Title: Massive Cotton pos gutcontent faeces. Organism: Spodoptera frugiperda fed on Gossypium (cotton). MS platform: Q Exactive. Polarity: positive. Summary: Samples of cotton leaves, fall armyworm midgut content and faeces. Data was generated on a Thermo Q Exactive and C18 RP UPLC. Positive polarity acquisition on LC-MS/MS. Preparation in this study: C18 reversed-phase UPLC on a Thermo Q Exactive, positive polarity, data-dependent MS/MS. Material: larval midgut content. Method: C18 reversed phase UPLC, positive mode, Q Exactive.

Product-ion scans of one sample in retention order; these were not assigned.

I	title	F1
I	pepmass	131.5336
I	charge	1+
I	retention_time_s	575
m/z Intensität
78.9996 160
79.0185 75
88.0048 999
97.0100 165
99.0038 27
100.0143 28
111.0206 46
115.9643 118
122.0197 83

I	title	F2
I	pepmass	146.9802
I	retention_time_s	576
m/z Intensität
64.9279 156
105.9543 161
119.0493 145
119.0857 53
123.9646 999
124.0153 688
142.0253 86
142.8605 46
143.9402 38
146.9803 69

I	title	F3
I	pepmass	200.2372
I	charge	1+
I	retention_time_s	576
m/z Intensität
55.9351 99
70.9585 40
88.9690 87
90.9482 21
96.9615 36
107.9509 76
114.9718 215
117.9351 147
128.9510 999
135.9455 328
146.9615 137
153.9559 46
158.9615 440
169.9775 24
176.9721 80
200.2373 253

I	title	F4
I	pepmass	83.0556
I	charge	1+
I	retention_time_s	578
m/z Intensität
50.2163 161
50.8956 159
52.4914 163
56.0502 999
61.1028 181
73.7293 189
75.1763 184

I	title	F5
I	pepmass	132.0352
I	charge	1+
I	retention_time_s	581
m/z Intensität
69.9944 20
78.9996 152
79.0185 76
79.9973 87
88.0049 999
89.0025 643
97.0102 142
98.0079 100
99.0037 66
100.0144 54
104.0091 32
111.0207 71
112.0182 60
115.9644 115
116.9722 31
117.9598 53
122.0196 192

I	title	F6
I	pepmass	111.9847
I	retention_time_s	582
m/z Intensität
79.9973 139
80.0350 42
88.0047 72
89.0025 999
89.0401 23
98.0078 165

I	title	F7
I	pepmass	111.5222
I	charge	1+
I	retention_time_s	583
m/z Intensität
78.9995 196
79.0185 66
79.9974 99
80.0351 23
88.0048 999
89.0025 516
97.0100 93
98.0076 73

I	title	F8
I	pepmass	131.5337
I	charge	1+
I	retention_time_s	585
m/z Intensität
78.9677 25
78.9996 173
79.0185 67
88.0048 999
97.0102 151
99.0036 26
100.0146 26
111.0207 28
115.9644 131
116.9724 39
122.0197 64

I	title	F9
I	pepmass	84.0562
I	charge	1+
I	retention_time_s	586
m/z Intensität
56.0502 305
84.0563 999

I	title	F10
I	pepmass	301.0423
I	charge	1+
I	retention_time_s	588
m/z Intensität
85.0260 48
123.8286 45
132.1618 46
138.1564 43
143.1785 47
165.9722 47
166.9455 139
194.9410 522
212.9510 166
217.9565 370
227.1180 156
235.9670 67
240.0893 82
241.0975 524
255.1126 999
257.1280 50
283.1076 835

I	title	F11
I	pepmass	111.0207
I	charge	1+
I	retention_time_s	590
m/z Intensität
56.9655 35
60.0451 21
78.9997 273
79.0185 45
87.0047 23
88.0049 999
97.0101 101

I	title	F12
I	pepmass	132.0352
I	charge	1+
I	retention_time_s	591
m/z Intensität
56.9656 22
78.9996 124
79.0185 57
79.9372 25
79.9973 118
85.9107 21
88.0048 999
89.0025 682
91.0092 41
95.8769 23
97.0100 169
98.0079 157
99.0037 74
100.0143 51
111.0205 50
112.0183 67
115.9644 116
116.9720 31
117.9596 66
118.9677 30
122.0195 141
